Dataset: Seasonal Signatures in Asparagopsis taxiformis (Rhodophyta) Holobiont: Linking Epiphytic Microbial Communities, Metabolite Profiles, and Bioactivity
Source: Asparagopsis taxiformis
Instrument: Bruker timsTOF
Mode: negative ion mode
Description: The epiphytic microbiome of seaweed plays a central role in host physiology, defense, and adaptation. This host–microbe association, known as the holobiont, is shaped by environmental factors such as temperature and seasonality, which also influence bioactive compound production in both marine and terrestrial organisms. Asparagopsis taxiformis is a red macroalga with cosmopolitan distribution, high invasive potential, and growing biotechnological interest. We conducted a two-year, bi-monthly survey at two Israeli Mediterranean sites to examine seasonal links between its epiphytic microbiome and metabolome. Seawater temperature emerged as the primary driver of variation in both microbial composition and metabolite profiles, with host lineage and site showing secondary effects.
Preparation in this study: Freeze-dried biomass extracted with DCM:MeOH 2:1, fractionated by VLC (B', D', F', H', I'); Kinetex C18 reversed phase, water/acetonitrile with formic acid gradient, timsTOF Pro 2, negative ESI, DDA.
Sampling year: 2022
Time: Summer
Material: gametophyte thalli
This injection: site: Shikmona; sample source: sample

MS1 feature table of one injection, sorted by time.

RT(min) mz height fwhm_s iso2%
0.45 100.988 7.1e3 11 -
0.51 449.771 7.3e3 9 -
0.51 173.206 7.3e3 5 -
0.51 368.797 7.0e3 7 -
0.51 322.757 6.7e3 7 -
0.51 320.740 6.7e3 5 -
0.51 192.896 6.2e3 7 -
0.51 318.742 6.1e3 5 -
0.51 460.639 5.9e3 7 -
0.51 190.898 5.7e3 5 -
0.51 428.648 5.7e3 7 -
0.51 398.773 5.6e3 7 -
0.51 139.999 5.0e3 9 -
0.51 160.922 4.0e3 11 -
0.51 140.983 4.0e3 7 -
0.54 348.776 7.0e3 7 -
0.54 445.775 6.4e3 11 -
0.54 404.766 6.2e3 7 -
0.54 396.724 5.2e3 7 -
0.54 188.905 4.8e3 11 -
0.54 162.920 3.3e3 11 -
0.57 189.008 6.0e3 7 -
0.57 402.818 5.9e3 9 -
0.57 300.773 5.2e3 7 -
0.57 298.775 4.9e3 7 -
0.60 186.957 7.1e3 7 -
0.60 375.605 6.3e3 16 -
0.60 194.898 5.8e3 7 -
0.60 300.684 5.8e3 15 -
0.60 196.896 5.5e3 7 -
0.60 342.677 4.6e3 9 -
0.60 134.986 4.4e3 12 -
0.60 346.672 4.3e3 9 -
0.60 243.766 3.0e3 25 -
0.60 300.791 2.5e3 7 -
0.60 240.901 2.4e3 10 -
0.60 269.818 1.6e3 10 -
0.60 136.983 1.5e3 10 -
0.63 294.690 7.2e3 24 -
0.63 360.978 4.0e3 9 -
0.63 290.972 3.8e3 7 -
0.63 160.977 3.4e3 10 -
0.63 159.015 3.3e3 9 -
0.63 318.967 3.1e3 7 -
0.63 317.005 3.1e3 10 -
0.63 532.982 2.1e3 7 -
0.63 158.998 2.1e3 7 -
0.63 292.692 1.8e3 17 -
0.63 302.681 1.8e3 7 -
0.63 245.764 1.3e3 7 -
0.66 448.672 2.3e3 29 -
0.66 293.692 1.6e3 7 -
0.66 295.689 1.4e3 8 -
0.74 320.818 2.5e3 27 -
0.74 126.922 1.1e3 9 -
0.78 386.738 6.8e3 21 -
0.78 234.976 2.2e3 37 -
0.78 179.844 2.0e3 164 -
0.78 460.775 1.8e3 21 -
0.80 388.737 3.6e3 21 -
0.80 390.769 1.7e3 16 -
0.82 322.816 5.2e3 21 -
0.82 178.935 4.7e3 24 -
0.82 180.933 4.1e3 24 -
0.82 384.741 3.1e3 28 -
0.82 172.941 1.5e3 11 -
0.82 202.976 1.4e3 13 -
0.82 410.756 1.2e3 14 -
0.84 276.854 2.5e3 29 -
0.84 418.761 2.2e3 14 -
0.84 278.852 1.3e3 9 -
0.84 400.755 1.2e3 10 -
0.84 252.752 1.2e3 5 -
0.84 148.964 1.1e3 8 -
0.87 182.886 5.3e3 28 -
0.87 230.872 2.0e3 30 -
0.87 248.824 1.9e3 29 -
0.87 369.766 1.7e3 29 -
0.87 404.763 1.4e3 14 -
0.89 136.925 5.4e3 44 -
0.89 181.843 2.1e3 105 -
0.91 138.922 5.6e3 38 -
0.91 190.918 1.8e3 40 -
0.91 186.881 1.7e3 20 -
0.91 255.234 1.5e3 5 -
0.91 160.922 1.2e3 11 -
0.93 274.857 1.3e3 9 -
1.23 304.787 1.4e3 45 -
1.33 255.233 1.6e3 42 -
1.42 269.819 1.2e3 8 -
1.44 220.996 1.5e3 13 -
1.47 347.742 1.4e3 25 -
1.47 156.943 1.4e3 18 -
1.49 349.740 1.3e3 20 -
1.49 322.863 1.2e3 7 -
1.51 369.767 1.2e3 9 -
1.56 256.891 2.1e3 53 -
1.58 360.819 1.7e3 31 -
1.59 124.988 1.5e3 35 -
1.66 362.814 1.3e3 9 -
1.70 103.004 1.2e3 10 -
1.78 444.675 4.4e3 54 -
1.80 446.674 6.2e3 55 -
1.80 336.755 1.8e3 45 -
1.83 338.752 1.8e3 48 -
1.83 442.677 1.4e3 30 -
1.85 526.600 2.7e3 51 -
1.87 448.672 4.7e3 44 -
1.94 530.596 1.6e3 30 -
1.94 524.602 1.4e3 32 -
1.95 528.598 2.7e3 55 -
1.99 255.233 1.3e3 7 -
2.02 262.880 2.9e3 81 -
2.02 132.982 1.2e3 15 -
2.06 316.849 1.6e3 66 -
2.06 256.890 1.2e3 5 -
2.14 180.933 1.2e3 19 -
2.16 204.865 2.0e3 49 -
2.18 450.670 1.2e3 12 -
2.23 255.233 1.2e3 7 -
2.25 124.988 1.7e3 67 -
2.25 178.935 1.3e3 14 -
2.31 346.778 1.2e3 21 -
2.35 222.915 2.3e3 171 -
2.35 344.781 1.5e3 21 -
2.45 206.912 1.2e3 11 -
2.47 220.830 1.7e3 144 -
2.47 276.819 1.3e3 8 -
2.73 276.800 1.2e3 17 -
2.78 499.676 1.3e3 41 -
2.81 344.845 1.2e3 10 -
2.85 252.810 1.3e3 9 -
2.97 160.843 1.4e3 23 -
3.05 181.842 1.5e3 7 -
3.10 118.912 1.6e3 23 -
3.43 444.675 1.3e3 18 -
3.45 276.800 1.3e3 33 -
3.58 228.932 1.2e3 10 -
3.64 252.810 2.8e3 47 -
3.72 255.233 1.8e3 90 -
3.77 346.843 1.5e3 19 -
3.77 523.618 1.4e3 15 -
3.79 544.630 2.0e3 36 -
3.81 262.879 1.4e3 11 -
3.84 250.754 2.4e3 97 -
3.84 461.701 1.2e3 15 -
3.86 338.833 2.1e3 43 -
3.86 296.842 1.7e3 46 -
3.86 443.691 1.6e3 26 -
3.86 336.836 1.3e3 10 -
3.88 294.844 3.1e3 41 -
3.88 246.844 1.4e3 9 -
3.89 525.616 2.2e3 46 -
3.89 218.931 1.4e3 12 -
3.91 539.630 3.0e3 37 -
3.91 292.846 2.4e3 47 -
3.91 445.689 2.1e3 38 -
3.93 527.613 2.7e3 42 -
3.93 447.687 1.5e3 24 -
3.93 372.823 1.5e3 18 -
3.94 346.843 1.5e3 13 -
3.94 595.609 1.3e3 12 -
3.96 328.769 1.3e3 8 -
3.96 587.616 1.2e3 23 -
4.00 463.700 1.8e3 35 -
4.00 326.770 1.3e3 18 -
4.01 931.371 2.4e3 28 -
4.03 549.620 2.7e3 38 -
4.05 122.967 1.7e3 38 -
4.05 933.368 1.4e3 21 -
4.10 342.846 1.5e3 35 -
4.12 929.373 2.2e3 34 -
4.13 927.375 1.4e3 18 -
4.15 374.688 1.8e3 41 -
4.15 238.826 1.8e3 12 -
4.17 120.970 2.0e3 20 -
4.20 280.805 2.1e3 20 -
4.20 374.747 1.8e3 15 -
4.20 376.745 1.6e3 18 -
4.20 762.492 1.5e3 13 -
4.20 760.493 1.3e3 13 -
4.24 208.945 1.3e3 8 -
4.26 210.944 1.6e3 8 -
4.27 465.670 2.0e3 46 -
4.27 422.732 1.6e3 13 -
4.29 420.187 2.9e3 7 -
4.29 930.339 1.4e3 12 -
4.29 546.590 1.3e3 5 -
4.29 394.689 1.2e3 10 -
4.31 528.665 4.1e3 32 -
4.31 566.576 1.8e3 22 -
4.31 392.691 1.6e3 24 -
4.33 396.839 2.7e3 21 -
4.33 524.668 1.8e3 33 -
4.35 352.786 2.0e3 54 -
4.37 568.573 2.6e3 23 -
4.37 210.888 1.7e3 22 -
4.37 398.837 1.6e3 9 -
4.38 422.675 6.5e3 35 -
4.38 526.667 3.7e3 36 -
